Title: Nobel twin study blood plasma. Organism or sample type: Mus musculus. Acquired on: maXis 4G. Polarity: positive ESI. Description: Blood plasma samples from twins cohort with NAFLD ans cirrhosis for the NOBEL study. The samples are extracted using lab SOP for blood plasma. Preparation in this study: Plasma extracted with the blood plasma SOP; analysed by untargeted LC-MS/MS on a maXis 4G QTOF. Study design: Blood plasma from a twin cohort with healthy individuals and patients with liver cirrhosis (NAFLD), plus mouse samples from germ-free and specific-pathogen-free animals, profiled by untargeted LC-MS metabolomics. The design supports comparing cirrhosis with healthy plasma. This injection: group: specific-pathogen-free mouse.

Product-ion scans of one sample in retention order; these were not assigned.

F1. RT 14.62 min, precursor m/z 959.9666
Peak m/z = 958.060, 957.993, 956.006, 852.742, 834.624, 808.675, 775.788, 719.235, 670.520, 528.623, 525.777, 500.856, 195.089, 83.023
rel. int. = 15, 100, 15, 15, 14, 14, 14, 23, 14, 15, 14, 15, 14, 15

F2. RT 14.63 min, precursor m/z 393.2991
Peak m/z = 393.297, 388.202, 372.435, 347.180, 327.162, 282.872, 277.108, 274.968, 273.946, 257.869, 253.864, 248.926, 248.899, 159.013
rel. int. = 100, 13, 16, 25, 12, 12, 13, 11, 13, 12, 13, 12, 13, 11

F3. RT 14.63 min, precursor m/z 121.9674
Peak m/z = 121.968, 118.091, 111.969, 105.070, 104.008, 103.958, 96.995, 94.064, 88.024, 84.962, 78.997
rel. int. = 100, 11, 8, 10, 5, 16, 12, 12, 16, 7, 11

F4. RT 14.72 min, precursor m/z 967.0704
Peak m/z = 923.016, 922.019, 872.056, 835.704, 695.135, 677.974, 537.633, 433.940, 365.934, 343.165, 303.969, 250.913, 229.919, 129.053
rel. int. = 18, 100, 22, 15, 24, 17, 16, 21, 17, 13, 15, 23, 15, 17

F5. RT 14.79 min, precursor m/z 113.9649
Peak m/z = 113.966, 96.045, 90.950, 87.083
rel. int. = 100, 12, 16, 6

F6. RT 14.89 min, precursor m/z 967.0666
Peak m/z = 923.001, 922.009, 796.676, 789.975, 775.713, 711.679, 700.551, 563.791, 559.674, 463.732, 404.962, 400.881, 314.914, 295.903
rel. int. = 27, 100, 12, 16, 17, 14, 12, 15, 12, 14, 12, 11, 18, 12

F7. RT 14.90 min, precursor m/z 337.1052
Peak m/z = 337.108, 335.195, 311.876, 247.020, 244.881, 240.990, 223.209, 194.869, 185.004, 178.916, 173.009, 131.000, 127.887, 115.953
rel. int. = 100, 19, 11, 11, 14, 11, 14, 13, 12, 12, 18, 11, 14, 10

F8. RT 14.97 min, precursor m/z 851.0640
Peak m/z = 851.054, 810.010, 808.996, 808.001, 745.039, 693.989, 675.976, 563.964, 543.962, 451.948, 431.944, 309.983, 175.988, 95.015
rel. int. = 9, 8, 21, 100, 4, 4, 9, 6, 4, 4, 4, 3, 6, 3

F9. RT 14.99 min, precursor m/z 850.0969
Peak m/z = 809.004, 807.996, 695.989, 675.987, 607.974, 583.977, 563.967, 523.957, 411.940, 337.945, 330.973, 328.960, 299.929, 227.952
rel. int. = 23, 100, 6, 22, 5, 8, 7, 6, 17, 6, 6, 8, 13, 5

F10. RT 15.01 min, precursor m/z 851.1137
Peak m/z = 810.007, 809.006, 807.997, 675.970, 523.957, 451.953, 431.953, 411.938, 297.933, 259.957, 256.967, 245.937, 194.030, 175.988
rel. int. = 7, 14, 100, 7, 7, 8, 7, 8, 6, 6, 6, 6, 7, 8

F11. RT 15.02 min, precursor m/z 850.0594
Peak m/z = 809.013, 807.998, 675.977, 583.975, 563.969, 561.975, 471.957, 431.957, 429.953, 414.092, 411.997, 319.931, 291.949, 175.987
rel. int. = 27, 100, 31, 8, 8, 9, 8, 10, 8, 8, 8, 10, 7, 8
